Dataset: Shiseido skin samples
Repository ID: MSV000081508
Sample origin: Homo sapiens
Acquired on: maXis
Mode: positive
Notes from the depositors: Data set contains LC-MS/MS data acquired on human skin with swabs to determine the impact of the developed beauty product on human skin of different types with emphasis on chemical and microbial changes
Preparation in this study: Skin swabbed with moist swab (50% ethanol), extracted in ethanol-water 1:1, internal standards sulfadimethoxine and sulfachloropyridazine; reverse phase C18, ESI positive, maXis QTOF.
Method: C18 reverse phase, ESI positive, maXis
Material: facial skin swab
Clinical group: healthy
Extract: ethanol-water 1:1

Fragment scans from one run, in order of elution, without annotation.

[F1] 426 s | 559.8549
109.1038	12
147.1051	14
181.0787	12
251.0801	8
255.2324	100
256.2351	35
288.9460	9
289.2040	7
305.1785	11
324.1425	11
355.2420	10
365.1594	8
368.9864	8
373.2717	8
384.9911	9
385.2232	14
390.7574	14
391.2844	10
399.0080	7
436.8322	9
452.5372	12
469.3091	6
515.3269	10
518.8693	8
519.3187	10
537.5107	8
541.3680	7
542.8077	7

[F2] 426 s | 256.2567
85.0961	34
125.1305	42
135.1124	38
137.1262	35
153.1340	59
157.1340	53
163.1431	11
167.0236	30
169.1486	41
181.1578	100
185.1593	38
191.9993	49
206.9213	33
237.2220	87
238.2178	51
239.2283	24
242.1954	15
254.1894	36

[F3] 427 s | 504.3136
89.0572	11
103.0740	10
178.1147	6
211.1968	4
221.1354	10
235.1338	9
239.1452	8
255.2310	100
255.8674	5
256.2354	17
265.1777	10
278.1665	11
296.0750	11
299.2769	7
360.9399	12
375.2024	9
377.2216	8
392.8216	7
395.4816	7
422.9228	6
433.2316	10
449.2872	7
458.2848	6
466.9550	9
477.8428	9
501.3237	7
501.8109	16
504.3187	59

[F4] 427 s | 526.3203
103.0752	67
147.0982	48
191.8334	15
211.1996	34
217.9756	38
232.1346	43
246.0516	31
246.8483	36
255.2285	100
307.2647	35
317.1280	44
317.2390	50
344.2038	40
347.1807	22
362.8520	26
377.2318	54
398.4386	36
403.2166	23
408.7193	38
432.8979	27
445.2555	66
450.8563	36
460.8099	40
489.1355	25
493.2981	44
507.2802	23
508.3409	31
521.0052	63

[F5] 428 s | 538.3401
97.0177	11
103.0712	12
133.0887	21
147.0999	28
195.0988	16
207.0972	14
239.1334	23
255.2320	100
256.2290	21
259.1696	9
284.2851	8
288.2062	11
302.1707	9
307.2684	12
334.7484	15
351.8537	14
375.1439	26
378.2529	18
380.9345	8
381.2620	17
410.3148	10
457.3445	43
485.2993	11
510.4566	11
520.3347	11
520.7722	17
534.4777	22
535.3718	13

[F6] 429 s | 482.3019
81.0671	10
89.0568	8
103.0784	7
126.1328	6
133.0818	13
148.1110	5
149.1378	7
177.1086	11
191.1257	11
234.0763	8
255.2298	100
255.2634	8
255.2912	8
256.2349	25
285.2765	6
291.1665	6
324.8586	8
339.1614	7
342.2342	8
375.2830	5
403.1393	7
423.2372	8
442.8776	6
465.2069	8
465.3147	6
473.3571	6
479.8041	6
482.3083	13

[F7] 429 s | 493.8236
97.0999	3
103.0683	2
107.0863	3
147.0992	3
177.1191	3
203.1256	2
211.2029	8
246.8713	3
255.2325	100
255.3008	3
256.2351	28
257.2347	5
264.8521	3
270.8703	3
309.9883	2
332.7657	3
339.7142	3
344.8213	3
353.2209	2
369.2757	3
389.2167	3
405.2729	2
413.3195	18
443.2730	4
451.3854	3
467.5683	3
485.3245	2
493.8262	10

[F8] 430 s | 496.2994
103.0568	4
103.0745	3
133.0824	8
159.0643	4
181.0767	4
184.9337	4
191.0742	5
193.1946	3
195.1198	9
209.1355	4
211.2075	7
255.2311	100
256.2323	30
257.2328	3
258.9198	3
265.1863	4
271.1633	3
307.1379	4
315.2146	5
337.1004	3
380.2266	6
382.3274	3
414.3250	5
471.3291	5
493.2501	5
493.2929	7
493.8270	8
494.3362	7

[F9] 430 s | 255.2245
85.0986	27
93.0725	21
94.0720	19
97.0653	23
111.0777	26
113.1318	18
121.1007	17
123.1204	30
125.0944	23
135.1150	53
139.1093	41
139.1459	18
153.1615	25
155.1378	18
157.1178	25
163.1430	19
181.1564	22
199.1700	25
203.1360	18
212.1442	24
215.9226	20
219.2123	100
220.2138	94
231.0867	42
237.2189	71
237.3000	17
238.2265	55
255.2260	23

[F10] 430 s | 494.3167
103.0744	5
109.1004	5
119.0840	5
141.1589	6
163.9068	5
193.1978	4
199.0922	5
211.2114	4
212.2081	5
212.9037	4
223.1359	5
241.1547	5
255.2309	100
256.2362	23
273.1534	5
284.9198	5
315.1058	5
317.2151	6
336.1433	5
357.2344	4
361.1667	5
370.2672	3
377.2024	7
395.2468	5
463.2467	6
471.2947	6
491.3303	4
492.1514	5

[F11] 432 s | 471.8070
95.0828	6
103.0768	20
139.0428	8
148.1048	9
162.0467	10
165.0884	12
195.1165	8
211.2040	10
218.9336	14
225.1123	10
231.2116	7
245.0725	7
255.2306	100
256.2378	40
257.2399	16
260.1632	12
263.1628	8
292.0660	13
306.0268	7
313.2067	7
315.2251	13
391.3450	9
427.2541	6
435.3381	8
439.0396	6
469.0879	6
469.3299	7
470.0454	7

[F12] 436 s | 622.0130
133.0847	49
163.9485	44
174.9885	32
243.9410	38
247.9041	48
293.9262	33
296.0826	37
309.2703	41
309.9446	67
311.9508	84
341.1753	33
351.9803	52
352.9470	31
356.9515	33
360.9398	33
372.9527	34
391.9573	34
409.8231	42
456.8269	33
460.8183	33
481.2510	32
488.9445	37
512.7700	41
520.0187	37
540.0024	100
540.4470	40
545.4069	48
607.0536	35

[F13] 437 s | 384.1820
123.1154	61
129.0533	45
143.0086	56
175.1460	54
193.0220	55
203.0969	47
214.0076	48
228.0756	36
228.1107	61
255.2345	89
262.0450	47
265.1001	15
272.0648	42
277.0902	39
278.1374	61
287.0804	58
366.9596	11
376.7106	69
379.1572	100

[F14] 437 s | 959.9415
190.0859	100
293.2154	78
311.2924	99
405.2526	35
450.9543	60
499.2534	74
499.2877	61
615.3535	56
617.0565	33
643.4556	63
725.4854	50
726.0767	33
749.4473	68
767.9218	35
775.5621	99
784.4482	74
808.6684	50
823.0167	41
855.4400	88
878.1429	63
878.4916	67
903.5476	31
923.5020	70
942.6168	40
942.8028	34
957.5098	26
957.6140	27
958.0011	46

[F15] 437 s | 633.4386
210.0638	42
241.1639	72
263.0770	43
277.0519	100
290.8310	60
298.9715	46
311.2894	58
333.2045	42
337.2475	15
350.8220	72
368.7906	73
374.8186	50
440.3230	88
454.0490	45
467.6632	39
482.2498	29
497.3402	65
521.7741	42
576.7941	61
617.4669	65
627.9942	29
629.8992	11

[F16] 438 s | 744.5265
89.0581	3
103.0786	3
147.1021	5
166.0862	2
253.2276	4
255.2308	100
256.2332	10
310.3192	2
554.8011	2
621.3469	3
685.3314	2

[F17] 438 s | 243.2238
103.0779	72
106.0646	100
178.9595	56
181.1625	42
191.1785	34
203.1370	81
221.1466	64

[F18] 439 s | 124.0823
123.0909	30
123.1140	20
124.0846	100
124.1114	14

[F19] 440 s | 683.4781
103.0740	18
133.0819	8
187.1478	6
209.1826	5
227.0571	6
235.1561	5
255.2314	100
256.2349	25
330.1784	5
337.2225	4
359.2840	5
379.2683	5
383.2217	4
391.2368	4
401.1296	5
408.7604	6
457.1093	5
481.3619	5
483.3053	5
583.7435	5
596.3743	5
598.9496	5
618.2461	7
623.4055	4
663.1465	5
680.4020	6
681.4126	9
681.4934	7

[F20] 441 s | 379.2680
168.1052	46
171.9763	60
173.0024	100
184.8916	66
184.9225	12
193.0929	34
209.1317	60
213.1392	34
282.1072	24
305.8954	48
319.1738	38
339.1640	29
359.2053	10
377.2316	47

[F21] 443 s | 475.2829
163.9047	5
172.0179	10
172.0796	5
175.0979	11
176.9884	10
178.1012	15
233.0421	8
251.0446	79
252.0518	9
283.2620	7
294.8808	11
307.1012	33
308.1115	10
331.2083	7
363.1726	68
363.2241	9
364.1694	37
376.8302	7
419.1714	5
419.1932	7
419.2347	100
420.2336	18
423.0660	2
429.9245	2
472.3726	6
473.3059	8

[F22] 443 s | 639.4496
81.0583	9
165.1614	17
255.2302	100
255.3213	21
256.2348	52
299.2612	16
310.9079	12
315.1468	11
332.9994	11
409.3446	9
416.8297	10
428.1234	18
435.3322	9
439.0636	15
464.9479	12
478.8252	18
482.0876	11
520.2915	10
552.7427	11
587.7722	12
590.7421	7
623.3723	17
623.4370	8
625.3740	7
636.0983	8
636.7051	5
637.4186	8
637.4727	10

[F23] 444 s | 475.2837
109.1027	12
137.1325	11
203.1022	3
251.0433	100
252.0520	20
256.1607	5
269.1767	7
307.1090	50
308.1102	8
329.2764	11
342.8827	9
361.1312	6
363.1702	88
363.3978	3
364.1709	21
365.1714	6
369.7325	6
400.4035	5
402.8217	7
419.2350	81
420.2296	10
429.9535	9
473.2502	10

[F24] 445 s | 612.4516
105.0655	10
106.8621	4
133.0810	10
175.9603	3
221.1562	18
240.8198	3
255.2305	100
256.2354	10
267.2097	11
294.8845	17
299.2910	10
301.1675	10
307.3155	13
315.1581	11
331.1038	11
371.1107	14
384.7324	16
405.3152	13
427.1851	6
427.2848	9
441.0321	6
475.2952	3
534.9915	13
537.2760	10
541.3763	3
568.7917	13
595.4517	7
609.2728	7

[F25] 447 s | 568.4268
103.0723	4
147.1002	3
253.1665	2
255.2307	100
256.2382	17
551.4127	2

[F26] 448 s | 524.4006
147.1027	2
191.1201	2
196.0247	4
212.9377	3
255.2321	100
256.2321	12
297.1899	2
349.1943	3
411.3434	2
480.5030	2
507.3897	3

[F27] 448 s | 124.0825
123.0867	20
124.0323	29
124.0643	17
124.0868	100

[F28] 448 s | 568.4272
190.8979	19
236.9621	32
255.2357	100
256.2241	20
289.1254	5
295.1956	27
299.1841	26
301.8006	14
306.1981	22
354.1815	5
367.1419	9
507.3276	14
508.3936	20
509.2263	12
530.6998	16
535.3339	17
540.4875	30
549.2614	7
553.4398	21
568.4355	51

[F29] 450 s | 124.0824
83.0598	13
124.0861	100

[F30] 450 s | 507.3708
103.0766	19
130.0827	13
223.1215	8
233.0455	6
255.2320	100
256.2371	23
256.8981	12
257.2860	12
270.9100	10
311.2899	13
316.1520	8
332.7762	16
339.9910	10
375.2493	15
413.1492	10
421.2371	12
431.8409	25
462.3274	9
462.3682	4
469.8411	11
492.3133	11
498.4956	10
505.3569	8
505.8174	19
